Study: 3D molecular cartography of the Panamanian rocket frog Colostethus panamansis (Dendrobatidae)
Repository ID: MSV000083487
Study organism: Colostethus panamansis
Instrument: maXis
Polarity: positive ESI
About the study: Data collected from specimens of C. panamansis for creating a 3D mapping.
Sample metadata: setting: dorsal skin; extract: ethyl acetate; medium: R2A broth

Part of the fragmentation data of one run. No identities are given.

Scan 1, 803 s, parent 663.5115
mz = [495.3122,496.3132,439.2386,607.4384,551.3788,440.2450,608.4517,552.3715,553.3779,497.3150,363.2017,365.1660,403.3378,609.4570,329.1784,195.1519,123.1291,174.0917]
intensity = [1.00,0.46,0.42,0.42,0.30,0.17,0.16,0.13,0.09,0.09,0.08,0.08,0.07,0.07,0.07,0.07,0.06,0.06]

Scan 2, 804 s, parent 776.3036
mz = [355.1024,299.0885,359.0608,223.0842,371.1334,356.1021,285.0327,429.1308,360.0617,225.0635,357.1004,300.0901,373.1238,430.1314,341.0490,167.0689,372.1355,281.0762]
intensity = [1.00,0.49,0.44,0.29,0.27,0.25,0.23,0.20,0.16,0.15,0.15,0.11,0.11,0.10,0.10,0.09,0.09,0.08]

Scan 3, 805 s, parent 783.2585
mz = [781.2584,783.2595,357.0950,356.1031,358.1005,301.0862,359.0921,300.0879,302.0858,361.0583,299.0892,355.1057,374.1260,343.0392,288.0303,373.1303,168.0708,448.1662]
intensity = [1.00,0.64,0.23,0.21,0.17,0.17,0.10,0.10,0.10,0.10,0.10,0.08,0.07,0.07,0.06,0.06,0.06,0.06]

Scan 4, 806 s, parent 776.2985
mz = [355.1014,299.0884,359.0608,223.0831,371.1340,285.0353,356.1028,429.1284,300.0880,225.0617,357.0996,167.0693,360.0622,430.1247,372.1362,373.1167,281.0784,224.0855]
intensity = [1.00,0.54,0.39,0.34,0.32,0.26,0.25,0.22,0.18,0.17,0.17,0.15,0.14,0.12,0.11,0.11,0.11,0.09]

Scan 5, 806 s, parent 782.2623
mz = [782.2592,357.1043,355.1029,356.1041,301.0825,373.1317,361.0640,431.1263,225.0747,287.0341,358.0979,371.1388,360.0625,429.1287,223.0890,374.1338,359.0985,359.0606]
intensity = [1.00,0.49,0.36,0.33,0.28,0.25,0.23,0.23,0.21,0.21,0.20,0.18,0.18,0.17,0.16,0.16,0.15,0.15]

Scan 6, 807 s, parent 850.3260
mz = [355.1007,299.0865,359.0594,429.1276,371.1341,356.1021,357.0993,223.0802,431.1188,285.0330,373.1139,341.0510,281.0773,301.0902,372.1353,360.0594,430.1320,445.1704]
intensity = [1.00,0.82,0.64,0.47,0.44,0.33,0.28,0.27,0.23,0.22,0.20,0.18,0.17,0.17,0.16,0.16,0.15,0.15]

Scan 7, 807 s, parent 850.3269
mz = [355.1013,299.0857,371.1355,359.0574,223.0820,356.1057,285.0413,357.1012,445.1597,373.1172,360.0645,167.0745,415.0789,361.0658,447.1670,281.0781,362.0581,429.1221]
intensity = [1.00,0.45,0.36,0.30,0.27,0.24,0.24,0.21,0.19,0.18,0.14,0.13,0.12,0.10,0.10,0.10,0.09,0.09]

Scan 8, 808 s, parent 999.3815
mz = [355.1025,299.0865,371.1366,359.0609,356.1013,429.1273,357.0994,445.1640,373.1153,372.1332,239.1165,300.0916,223.0828,431.1222,285.0309,297.1088,224.0825,430.1267]
intensity = [1.00,0.49,0.46,0.40,0.38,0.28,0.27,0.24,0.19,0.18,0.15,0.14,0.13,0.13,0.12,0.11,0.10,0.10]

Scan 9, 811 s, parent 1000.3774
mz = [355.1008,371.1361,359.0632,356.1032,429.1223,299.0892,357.1003,223.0857,300.0898,285.0365,445.1601,372.1296,373.1380,431.1245,239.1183,358.1032,430.1187,503.1504]
intensity = [1.00,0.52,0.48,0.40,0.37,0.29,0.28,0.28,0.27,0.26,0.25,0.19,0.17,0.16,0.12,0.11,0.10,0.10]

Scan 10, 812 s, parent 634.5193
mz = [634.5193,381.2885,380.2775,195.1875,133.0007,359.1772,421.3144,124.0992,246.1104,297.1540,310.2137,295.2133,595.0288,307.1130,235.9745,363.2389,205.1749,427.0801]
intensity = [1.00,0.17,0.15,0.10,0.10,0.09,0.09,0.09,0.09,0.08,0.08,0.08,0.08,0.07,0.07,0.07,0.07,0.07]

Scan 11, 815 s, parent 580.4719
mz = [580.4692,380.2805,578.6990,297.2902,282.3027,468.2419,367.0833,299.3332,478.4542,217.0104,336.2851,470.4316,256.0137,173.0977,183.1142,270.1607,311.1589,319.0198]
intensity = [1.00,0.21,0.10,0.08,0.07,0.07,0.06,0.06,0.06,0.06,0.06,0.06,0.06,0.06,0.06,0.06,0.06,0.06]

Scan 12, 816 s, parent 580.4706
mz = [580.4720,380.2785,282.3085,489.2826,255.0298,237.1303,487.4429,381.2873,217.1250,354.2049,171.9954,310.3375,388.3104,169.1545,283.3159,278.2191,306.1686,386.3630]
intensity = [1.00,0.19,0.12,0.10,0.08,0.07,0.07,0.07,0.06,0.06,0.06,0.06,0.06,0.06,0.06,0.06,0.06,0.06]

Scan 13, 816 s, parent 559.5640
mz = [559.5703,340.2881,322.2653,358.2976,254.0350,341.2777,217.0534,501.4667,225.1328,189.1232,179.1180,412.1407,121.1158,166.9896,114.0603,304.1408,521.0209,247.0717]
intensity = [1.00,0.22,0.14,0.10,0.08,0.08,0.07,0.07,0.07,0.07,0.06,0.06,0.06,0.06,0.06,0.06,0.06,0.06]

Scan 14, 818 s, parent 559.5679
mz = [559.5679,340.2772,251.1407,111.0908,330.2506,144.1102,303.1166,323.3087,220.0975,213.0401,469.1059,114.0735,322.2710,231.1595,246.0074,341.2866,237.1306,282.0778]
intensity = [1.00,0.10,0.05,0.05,0.05,0.05,0.05,0.05,0.04,0.04,0.04,0.04,0.04,0.04,0.04,0.04,0.04,0.04]

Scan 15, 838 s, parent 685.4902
mz = [685.4957,299.0899,361.0664,359.0688,360.0820,393.1428,258.9870,208.1546,167.0648,355.0984,232.0445,239.1244,627.4142,231.1605,373.0784,384.2323,617.5357,327.9478]
intensity = [1.00,0.14,0.14,0.13,0.12,0.12,0.11,0.10,0.09,0.08,0.07,0.07,0.07,0.07,0.07,0.07,0.07,0.06]

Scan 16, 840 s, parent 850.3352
mz = [355.1021,371.1319,429.1302,372.1430,223.0870,299.0927,359.0655,356.1018,285.0338,357.0969,225.0635,297.1143,373.1259,281.0747,300.0938,149.0605,445.1664,369.1820]
intensity = [1.00,0.70,0.39,0.31,0.29,0.28,0.25,0.24,0.20,0.17,0.16,0.15,0.15,0.12,0.11,0.11,0.10,0.10]

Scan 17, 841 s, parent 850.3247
mz = [355.1009,299.0910,359.0597,371.1347,356.1070,223.0813,429.1273,357.0886,372.1381,285.0322,225.0594,167.0745,239.1159,149.0572,303.0630,445.1602,360.0719,298.1134]
intensity = [1.00,0.45,0.42,0.33,0.30,0.27,0.27,0.20,0.16,0.14,0.14,0.13,0.09,0.09,0.09,0.09,0.08,0.08]

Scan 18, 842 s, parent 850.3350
mz = [355.1017,359.0598,356.1022,371.1362,299.0853,223.0826,429.1267,285.0414,281.0714,167.0715,357.0982,373.1162,430.1403,300.0914,445.1662,341.0497,360.0593,431.1281]
intensity = [1.00,0.45,0.45,0.36,0.31,0.25,0.23,0.20,0.19,0.18,0.17,0.17,0.13,0.13,0.13,0.13,0.10,0.10]

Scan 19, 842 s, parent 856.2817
mz = [856.2851,357.1041,355.1013,361.0566,373.1279,302.0934,358.0969,223.0897,356.1031,431.1243,299.0853,360.0661,300.0922,251.0651,372.1297,376.1206,301.0813,146.0301]
intensity = [1.00,0.21,0.20,0.15,0.13,0.11,0.10,0.10,0.10,0.09,0.08,0.07,0.07,0.07,0.07,0.07,0.06,0.06]

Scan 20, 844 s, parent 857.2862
mz = [855.2844,857.2919,361.0611,375.1087,824.1126,854.5767,327.0590,216.9433,479.0003,348.0404,286.0398,200.9871,791.0262,176.0508,615.2080,190.0529,211.1189,465.3223]
intensity = [1.00,0.73,0.10,0.09,0.09,0.09,0.08,0.08,0.08,0.08,0.07,0.07,0.07,0.07,0.07,0.07,0.07,0.07]

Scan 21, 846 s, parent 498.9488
mz = [226.9731,158.9802,248.0137,372.1888,497.4170,131.0211,497.2462,251.0505,132.9968,381.3279,169.0988,269.1046,451.3091,161.0271,404.1109,224.9902,391.2751,207.1385]
intensity = [1.00,0.66,0.26,0.09,0.09,0.09,0.08,0.08,0.07,0.06,0.06,0.06,0.06,0.06,0.05,0.05,0.05,0.05]

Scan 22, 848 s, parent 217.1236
mz = [217.1272,161.1420,143.0866,158.0981,173.1123,175.1149,215.1511,170.1024,174.0868,172.1093,177.1057,158.1167,188.1395]
intensity = [1.00,0.16,0.08,0.07,0.07,0.07,0.07,0.06,0.06,0.06,0.06,0.05,0.05]

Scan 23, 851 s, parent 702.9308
mz = [226.9722,362.9611,158.9788,430.9500,294.9668,227.9840,295.9692,216.9395,363.9633,227.0587,364.0336,438.0309,371.0829,258.0890,390.9894,498.9529]
intensity = [1.00,0.20,0.19,0.10,0.07,0.02,0.02,0.02,0.02,0.01,0.01,0.01,0.01,0.01,0.01,0.01]

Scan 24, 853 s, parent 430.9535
mz = [158.9773,226.9737,389.2623,137.0808,182.1348,104.9725,278.3214,343.0988,227.9866,109.1369,260.1634,226.0397,319.2086,429.3579,231.0523,119.9294,249.1817,428.3699]
intensity = [1.00,0.85,0.07,0.06,0.05,0.05,0.04,0.04,0.04,0.04,0.03,0.03,0.03,0.03,0.03,0.03,0.03,0.03]

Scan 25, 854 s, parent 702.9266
mz = [226.9711,158.9780,362.9590,430.9524,227.9756,294.9631,498.9566,228.9792]
intensity = [1.00,0.22,0.17,0.06,0.04,0.04,0.02,0.01]

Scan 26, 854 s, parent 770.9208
mz = [226.9721,362.9601,158.9780,430.9549,294.9673,227.9754,498.9447,228.9779,566.9383,431.9538]
intensity = [1.00,0.25,0.13,0.12,0.05,0.03,0.03,0.02,0.01,0.01]

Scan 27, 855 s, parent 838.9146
mz = [226.9710,362.9568,430.9538,158.9771,294.9641,566.9423,498.9369,364.9641,227.9783,634.9324,242.9476,363.9730,432.9490,431.9557,420.9260,702.9238]
intensity = [1.00,0.49,0.31,0.11,0.06,0.05,0.04,0.03,0.02,0.02,0.02,0.01,0.01,0.01,0.01,0.01]

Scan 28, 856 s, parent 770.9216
mz = [226.9715,362.9566,430.9546,158.9765,294.9583,227.9702,498.9489,744.9427,229.0409,216.9416,606.0323,381.1489,706.4954,332.1537,226.0215,380.2989,289.0963,216.0298]
intensity = [1.00,0.21,0.18,0.15,0.06,0.05,0.03,0.02,0.02,0.02,0.02,0.02,0.02,0.02,0.02,0.02,0.02,0.02]

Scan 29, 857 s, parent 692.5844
mz = [551.5529,552.5601,549.5405,550.5442,239.2577,313.3022,282.3040,549.4836,553.5645,336.3608,216.9399,109.1102,226.9742,158.9825,283.3073,237.2407,155.0199,509.9596]
intensity = [1.00,0.39,0.34,0.23,0.17,0.10,0.08,0.06,0.05,0.05,0.05,0.05,0.04,0.04,0.04,0.04,0.02,0.02]

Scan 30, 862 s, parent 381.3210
mz = [381.3196,291.1960,336.2607,234.1337,126.1040,279.1990,292.1985,236.1507,112.0848,337.2601,206.1352,225.1766,301.1507,263.1975,263.1630,157.1478,235.1432,180.1195]
intensity = [1.00,0.63,0.53,0.37,0.27,0.17,0.17,0.15,0.13,0.12,0.10,0.10,0.10,0.09,0.08,0.08,0.08,0.07]

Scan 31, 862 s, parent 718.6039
mz = [577.5702,578.5696,579.5785,575.5562,239.2583,135.1284,121.1124,403.2991,311.2873,552.5488,178.9792,308.3186,313.3014,189.0880,330.1022,576.5848,173.0395,264.9339]
intensity = [1.00,0.42,0.21,0.16,0.10,0.10,0.07,0.07,0.06,0.06,0.05,0.05,0.05,0.05,0.05,0.05,0.05,0.05]

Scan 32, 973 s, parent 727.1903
mz = [152.0691,364.0945,365.1019,453.2154,295.1140,153.0785,461.2226,149.0709,517.8032,622.0866,148.0803,648.9851,684.1293,104.0819,153.0569,347.1772,560.6725,301.9773]
intensity = [1.00,0.33,0.11,0.09,0.08,0.07,0.07,0.07,0.06,0.06,0.05,0.05,0.05,0.05,0.05,0.05,0.05,0.05]

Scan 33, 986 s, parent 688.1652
mz = [152.0694,364.0934,153.0708,314.1351,136.0862,512.5876,135.0491,185.0992,574.0010,241.1358,557.7355,194.0978,390.2526,420.1390,178.0744,315.1475,114.0700,244.1171]
intensity = [1.00,0.17,0.10,0.08,0.05,0.05,0.04,0.04,0.04,0.04,0.04,0.04,0.04,0.04,0.04,0.04,0.04,0.04]

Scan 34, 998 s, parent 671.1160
mz = [347.0547,623.0984,152.0742,267.0755,164.1929,245.0999,478.9399,247.1522,119.0074,588.9559,456.0256,234.1485,368.1327,254.1206,429.1301,249.0694,556.1937,348.0637]
intensity = [1.00,0.15,0.13,0.10,0.09,0.09,0.09,0.08,0.08,0.08,0.08,0.08,0.08,0.08,0.08,0.07,0.07,0.07]

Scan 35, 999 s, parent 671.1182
mz = [347.0557,348.0580,267.0883,648.8169,162.0679,503.1382,236.0169,526.2940,582.2137,137.0842,121.0385,394.1282,99.0367,302.1244,216.9985,346.9350,399.1480,252.9940]
intensity = [1.00,0.19,0.12,0.11,0.10,0.09,0.09,0.08,0.08,0.08,0.07,0.07,0.07,0.07,0.07,0.06,0.06,0.06]

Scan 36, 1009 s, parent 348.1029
mz = [152.0687,136.0739,135.0410,153.0672,120.9778,196.9461,117.0817,177.0058,100.0855,149.0121,111.0488,187.0394,199.0464,258.0497,217.0613,283.1199,136.0490,216.9076]
intensity = [1.00,0.12,0.11,0.10,0.04,0.02,0.02,0.02,0.02,0.02,0.02,0.02,0.01,0.01,0.01,0.01,0.01,0.01]

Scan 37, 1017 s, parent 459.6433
mz = [152.0696,136.0729,112.0592,347.0610,211.0824,190.0754,250.1211,325.0758,348.1041,137.0744,169.9746,190.9756,136.1177,153.0593,163.9920,153.0939,166.1039,146.0268]
intensity = [1.00,0.55,0.37,0.20,0.10,0.09,0.09,0.09,0.08,0.07,0.07,0.07,0.07,0.07,0.07,0.07,0.07,0.06]

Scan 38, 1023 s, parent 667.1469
mz = [622.0854,623.0922,152.0630,341.8684,267.1362,469.9817,267.1615,216.1174,265.9793,564.6235,483.8912,475.8904,550.9747]
intensity = [1.00,0.20,0.13,0.09,0.06,0.06,0.06,0.05,0.05,0.05,0.05,0.05,0.05]

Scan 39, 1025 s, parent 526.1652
mz = [152.0706,213.0343,314.1390,278.1132,194.0842,176.0773,98.9901,195.0820,147.0695,406.0012,296.1378,136.0719,312.1296,374.9595,271.0677,260.0953,153.0871,307.0882]
intensity = [1.00,0.13,0.13,0.10,0.09,0.07,0.06,0.06,0.05,0.05,0.05,0.04,0.04,0.04,0.04,0.04,0.04,0.04]

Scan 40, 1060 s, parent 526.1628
mz = [152.0695,314.1357,194.0874,278.1195,315.1482,213.0292,112.0653,287.1587,297.1215,165.1230,260.0949,153.0735,261.0981,274.1541,279.1257,274.9122,406.0661,218.0939]
intensity = [1.00,0.31,0.31,0.12,0.10,0.10,0.08,0.07,0.07,0.07,0.07,0.07,0.07,0.07,0.06,0.06,0.06,0.06]

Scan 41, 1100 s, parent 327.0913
mz = [136.0735,112.0598,177.0068,325.1641,178.0239,137.0786,152.0704,97.0366,295.1975,108.0534,221.1243,243.0210,176.0880,312.0743,325.3403,110.0488,149.9689,295.2288]
intensity = [1.00,0.68,0.25,0.14,0.11,0.09,0.08,0.08,0.08,0.08,0.07,0.07,0.06,0.06,0.06,0.06,0.06,0.06]

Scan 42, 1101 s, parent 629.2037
mz = [152.0694,97.0364,478.1353,153.0710,181.0643,213.0308,327.0730,479.1498,443.2831,199.0865,560.7378,309.0607,130.0636,265.1480,201.1434,135.0445,147.1232,416.1732]
intensity = [1.00,0.26,0.16,0.12,0.07,0.06,0.06,0.05,0.05,0.05,0.05,0.05,0.04,0.04,0.04,0.04,0.04,0.04]

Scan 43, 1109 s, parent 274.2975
mz = [274.2982,256.2886,127.0500,230.2637,257.2903,109.0349,106.0906,155.0829,153.0849,254.2723,166.9609,100.0816,172.0607,146.0866,183.0965,149.0525,255.1092,152.0734]
intensity = [1.00,0.20,0.13,0.09,0.09,0.08,0.06,0.06,0.06,0.06,0.05,0.05,0.05,0.05,0.05,0.05,0.05,0.05]

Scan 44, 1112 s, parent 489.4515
mz = [444.3908,489.4550,445.3893,235.0085,142.9577,195.0948,191.0300,163.0373,446.3914,120.0894,426.3719,208.1117,308.0262,262.8985,127.0564,148.0493,165.0724,254.0963]
intensity = [1.00,0.36,0.31,0.08,0.08,0.07,0.07,0.07,0.07,0.06,0.06,0.06,0.06,0.06,0.06,0.06,0.05,0.05]

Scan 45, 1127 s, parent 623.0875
mz = [623.0875,540.0540,478.0312,558.0656,394.0051,476.0341,456.0290,331.9827,416.0096,414.0140,541.0579,351.9859,289.9666,269.9604,458.0242,126.0011,479.0323,396.0023]
intensity = [1.00,0.82,0.36,0.28,0.21,0.20,0.18,0.10,0.10,0.10,0.10,0.08,0.07,0.06,0.05,0.05,0.05,0.05]

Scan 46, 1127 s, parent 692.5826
mz = [551.5510,549.5325,552.5605,239.2630,550.5400,237.2442,454.3348,109.1136,379.2455,282.3018,152.0665,123.1267,419.1720,179.1624,161.1540,229.0621,137.0672,353.0452]
intensity = [1.00,0.45,0.34,0.23,0.15,0.11,0.07,0.07,0.07,0.06,0.06,0.05,0.05,0.05,0.05,0.05,0.05,0.05]

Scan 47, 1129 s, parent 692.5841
mz = [551.5563,549.5405,552.5544,550.5356,239.2550,282.3006,109.1079,181.1042,553.5424,216.0835,280.2966,232.1584,221.1332,326.1227,301.7431,283.3126,99.1262,97.1138]
intensity = [1.00,0.75,0.64,0.38,0.29,0.19,0.12,0.12,0.11,0.11,0.11,0.10,0.08,0.08,0.08,0.07,0.07,0.07]

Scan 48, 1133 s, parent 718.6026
mz = [577.5686,578.5731,280.2873,109.1100,575.5826,237.2354,179.0763,579.5509,575.5455,267.2838,342.3384,339.3244,164.9344,341.3365,357.1801,315.2285,113.1078,601.2119]
intensity = [1.00,0.33,0.12,0.12,0.11,0.09,0.09,0.08,0.07,0.07,0.07,0.07,0.07,0.07,0.07,0.06,0.06,0.06]

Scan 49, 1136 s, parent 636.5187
mz = [495.4859,496.4877,211.2219,497.4960,254.2693,285.2635,265.1406,379.2298,498.1322,212.2273,352.7025,392.0351,305.1942,199.0867,252.1445,321.1587,367.2344,113.1429]
intensity = [1.00,0.31,0.19,0.12,0.11,0.11,0.09,0.06,0.06,0.06,0.05,0.05,0.05,0.05,0.05,0.05,0.04,0.04]

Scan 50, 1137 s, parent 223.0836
mz = [207.0497,209.0299,137.0273,160.0845,196.9904,194.0726,177.9774,192.0110,158.0752,162.1386,197.9980,180.1201,149.0373,212.0113,167.0723,164.1227]
intensity = [1.00,0.52,0.37,0.28,0.25,0.25,0.24,0.24,0.24,0.24,0.24,0.22,0.22,0.21,0.21,0.20]

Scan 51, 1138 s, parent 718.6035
mz = [577.5682,578.5709,579.5758,575.5536,313.2956,111.1283,96.0983,247.2661,339.3249,351.2414,580.5804,98.1157,715.7119,118.0985,215.1242,339.2809,280.2866,335.2473]
intensity = [1.00,0.59,0.16,0.15,0.10,0.09,0.09,0.08,0.07,0.07,0.06,0.06,0.06,0.06,0.05,0.05,0.05,0.05]

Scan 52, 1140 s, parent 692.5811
mz = [551.5497,552.5505,549.5349,550.5381,239.2558,97.1079,282.3044,553.5661,109.1109,313.2997,123.1240,95.0951,280.2883,135.1282,219.2285,137.1460,240.2617,303.0387]
intensity = [1.00,0.39,0.38,0.09,0.09,0.08,0.07,0.06,0.05,0.05,0.04,0.04,0.04,0.04,0.04,0.03,0.03,0.03]

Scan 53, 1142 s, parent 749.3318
mz = [749.3271,659.3212,604.5995,245.1145,353.2833,705.5138,433.2034,267.1393,657.3176,277.1042,704.3295,246.1172,660.3184,451.0652,703.3453,437.1978,252.0876,375.1543]
intensity = [1.00,0.26,0.08,0.06,0.06,0.05,0.05,0.05,0.05,0.05,0.05,0.05,0.05,0.05,0.04,0.04,0.04,0.04]

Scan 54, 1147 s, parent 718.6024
mz = [577.5703,578.5739,575.5497,579.5750,164.9370,265.2726,576.5587,164.0254,339.3171,280.2909,237.2452,177.0445,279.2928,109.1505,716.4520,171.1322,632.4897,672.4945]
intensity = [1.00,0.42,0.13,0.11,0.07,0.06,0.06,0.06,0.05,0.04,0.03,0.03,0.03,0.03,0.03,0.03,0.03,0.03]

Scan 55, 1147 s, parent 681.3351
mz = [681.3341,591.3246,635.3186,545.3088,592.3295,351.2577,636.3325,246.8432,679.5051,246.1978,538.5162,337.2585,623.3158,589.3198,289.2495,537.5420,239.0803,359.0593]
intensity = [1.00,0.17,0.08,0.06,0.06,0.05,0.04,0.04,0.03,0.03,0.03,0.03,0.03,0.03,0.03,0.03,0.03,0.03]

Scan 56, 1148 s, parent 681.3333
mz = [681.3289,591.3347,537.5388,589.3141,635.3185,385.2663,115.0861,592.3331,635.3495,179.1191,270.2654,538.5263,107.0555,295.1825,636.3296,107.0973,279.1091,111.1284]
intensity = [1.00,0.16,0.13,0.06,0.06,0.06,0.06,0.05,0.05,0.05,0.05,0.04,0.04,0.04,0.04,0.04,0.04,0.04]

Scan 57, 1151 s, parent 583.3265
mz = [583.3215,558.0457,537.3141,175.1023,265.1577,194.1378,358.1878,520.2883,129.0818,296.9668,201.1167,496.0285,143.0502,225.1650,252.1746,237.0154,248.0819,292.1285]
intensity = [1.00,0.10,0.04,0.04,0.03,0.03,0.03,0.03,0.03,0.03,0.03,0.03,0.03,0.03,0.03,0.03,0.03,0.03]

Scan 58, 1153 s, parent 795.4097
mz = [795.4142,705.4151,749.4003,549.5365,173.0993,295.1785,750.4016,175.1477,273.1080,589.3358,154.1200,150.0652,706.3967,113.0674,750.4390,385.1626,223.1253,371.2130]
intensity = [1.00,0.07,0.06,0.04,0.04,0.04,0.04,0.03,0.03,0.03,0.03,0.03,0.03,0.03,0.03,0.03,0.03,0.03]

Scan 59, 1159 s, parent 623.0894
mz = [623.0875,540.0562,478.0343,558.0673,394.0081,476.0360,456.0303,416.0074,331.9836,414.0145,541.0586,289.9659,351.9942,458.0245,479.0367,290.9579,559.0693,373.9949]
intensity = [1.00,0.88,0.39,0.28,0.22,0.22,0.17,0.12,0.11,0.10,0.10,0.09,0.07,0.05,0.05,0.04,0.04,0.04]

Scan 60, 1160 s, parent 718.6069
mz = [577.5742,578.5784,575.5512,579.5770,109.1106,313.3102,237.2453,265.2794,280.2934,716.7218,121.1105,123.1258,339.3155,271.2779,576.5572,715.7059,115.0919,222.1357]
intensity = [1.00,0.59,0.15,0.11,0.09,0.08,0.07,0.07,0.06,0.06,0.06,0.06,0.06,0.05,0.05,0.05,0.05,0.05]

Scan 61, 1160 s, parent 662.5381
mz = [521.5060,523.5236,522.5073,659.3214,211.2182,524.5220,496.4645,285.2584,365.1689,109.1070,349.2564,137.1512,357.1569,659.5057,313.3154,304.1840,121.1117,95.0965]
intensity = [1.00,0.58,0.27,0.17,0.14,0.12,0.11,0.11,0.10,0.10,0.10,0.09,0.09,0.08,0.08,0.08,0.08,0.08]

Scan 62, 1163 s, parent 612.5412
mz = [340.2781,322.2696,209.2081,323.2689,341.2800,114.0622,132.0782,337.2542,226.2360,107.0989,358.2970,527.2349,610.5186,517.3465,210.2131,195.0794,189.1035,292.2269]
intensity = [1.00,0.94,0.35,0.28,0.20,0.17,0.16,0.12,0.12,0.12,0.11,0.11,0.10,0.10,0.10,0.09,0.09,0.09]

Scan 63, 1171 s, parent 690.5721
mz = [551.5539,549.5359,552.5634,550.5460,547.5265,548.5361,95.0942,239.2579,135.1239,313.3000,319.3317,282.3075,280.2880,149.1451,237.2343,119.0929,549.4798,674.6965]
intensity = [1.00,0.53,0.35,0.23,0.12,0.09,0.09,0.09,0.08,0.07,0.07,0.07,0.07,0.05,0.05,0.04,0.04,0.04]

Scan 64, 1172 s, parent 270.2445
mz = [225.1790,226.1697,98.0639,99.0704,167.1344,140.0868,230.1700,196.1120,207.1698,150.1027,170.1151,198.2053,270.2454,113.0971,163.0514,256.1824,224.1463,207.0719]
intensity = [1.00,0.25,0.14,0.11,0.10,0.10,0.09,0.09,0.08,0.08,0.08,0.08,0.08,0.08,0.07,0.07,0.07,0.07]

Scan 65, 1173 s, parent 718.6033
mz = [577.5689,578.5657,575.5519,579.5754,715.7015,239.2575,109.1101,576.5694,552.5563,716.6962,376.3468,714.7085,149.1403,280.2859,112.1292,310.3386,265.2754,237.2178]
intensity = [1.00,0.33,0.17,0.15,0.10,0.09,0.08,0.08,0.08,0.08,0.08,0.08,0.07,0.07,0.05,0.05,0.05,0.05]

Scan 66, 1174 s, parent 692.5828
mz = [551.5525,549.5331,552.5549,550.5408,319.3239,313.3056,239.2593,121.1117,336.3585,240.2637,282.3055,674.7052,301.3182,548.5269,97.1067,354.3718,337.3552,237.2439]
intensity = [1.00,0.47,0.47,0.23,0.15,0.11,0.10,0.09,0.07,0.07,0.07,0.07,0.06,0.05,0.05,0.05,0.04,0.04]

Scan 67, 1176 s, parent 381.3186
mz = [381.3184,336.2590,234.1352,291.1930,236.1467,279.2057,337.2608,206.1353,112.0855,335.2287,322.2494,200.1038,108.0507,336.3365,188.0956,154.0429,133.1161,277.1498]
intensity = [1.00,0.29,0.19,0.16,0.15,0.13,0.13,0.10,0.09,0.09,0.08,0.08,0.07,0.07,0.07,0.07,0.07,0.07]

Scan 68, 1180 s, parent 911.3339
mz = [554.0556,555.0523,911.3297,909.4921,103.0846,909.6630,197.0910,598.0891,909.4454,686.1591,321.1854,557.0532,197.1291,317.1871,736.5490,909.7837,345.2201,392.2556]
intensity = [1.00,0.19,0.18,0.10,0.09,0.09,0.07,0.07,0.06,0.06,0.06,0.06,0.05,0.05,0.05,0.05,0.05,0.05]

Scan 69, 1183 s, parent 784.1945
mz = [784.1906,286.1925,144.0557,436.1949,413.2250,111.0850,231.1521,149.0101,185.0963,212.1035,555.0597,246.1144,300.2070,285.2083,463.1038,556.0477,295.0922,161.1499]
intensity = [1.00,0.15,0.09,0.07,0.06,0.06,0.06,0.06,0.06,0.05,0.05,0.05,0.05,0.05,0.05,0.05,0.05,0.05]

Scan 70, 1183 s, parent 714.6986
mz = [714.7023,577.5715,376.3500,575.5495,377.3542,120.9749,552.5453,164.0212,712.5654,573.5290,669.5177,549.5346,574.5297,578.5618,571.5264,711.4594,599.3126,275.0323]
intensity = [1.00,0.37,0.26,0.15,0.11,0.11,0.10,0.10,0.09,0.08,0.08,0.08,0.08,0.07,0.07,0.06,0.06,0.06]

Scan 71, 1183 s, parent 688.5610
mz = [549.5364,551.5552,547.5222,550.5494,548.5339,523.5103,237.2423,121.1134,685.4993,686.5078,313.2997,149.1423,135.1277,137.1431,275.3025,686.6537,173.1069,219.2274]
intensity = [1.00,0.45,0.29,0.19,0.17,0.13,0.11,0.11,0.11,0.10,0.09,0.07,0.07,0.07,0.06,0.06,0.06,0.06]

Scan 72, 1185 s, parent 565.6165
mz = [310.3366,282.3033,327.3692,311.3417,283.3058,281.3227,299.3279,562.3990,312.3522,173.1022,163.1620,152.1165,563.4367,563.3671,258.9632,206.9534,215.1510,191.0803]
intensity = [1.00,0.76,0.18,0.17,0.15,0.13,0.12,0.08,0.08,0.08,0.07,0.06,0.06,0.06,0.06,0.05,0.05,0.05]

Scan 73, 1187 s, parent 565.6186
mz = [310.3386,282.3036,281.3197,283.3085,299.3318,311.3406,309.3576,299.9770,193.1565,239.1116,327.3730,563.4119,312.9759,229.0564,477.2488,119.0409,251.1034,314.9634]
intensity = [1.00,0.98,0.31,0.29,0.18,0.18,0.15,0.12,0.09,0.09,0.08,0.08,0.08,0.07,0.07,0.07,0.07,0.07]

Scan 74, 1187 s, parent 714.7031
mz = [714.6976,376.3546,577.5687,164.0202,575.5526,573.5379,551.5634,571.4846,549.5404,571.5347,578.5964,149.1467,297.1144,291.0809,419.3478,104.9963,377.3630,257.2146]
intensity = [1.00,0.33,0.31,0.18,0.15,0.11,0.09,0.08,0.07,0.07,0.06,0.06,0.06,0.06,0.06,0.05,0.05,0.05]
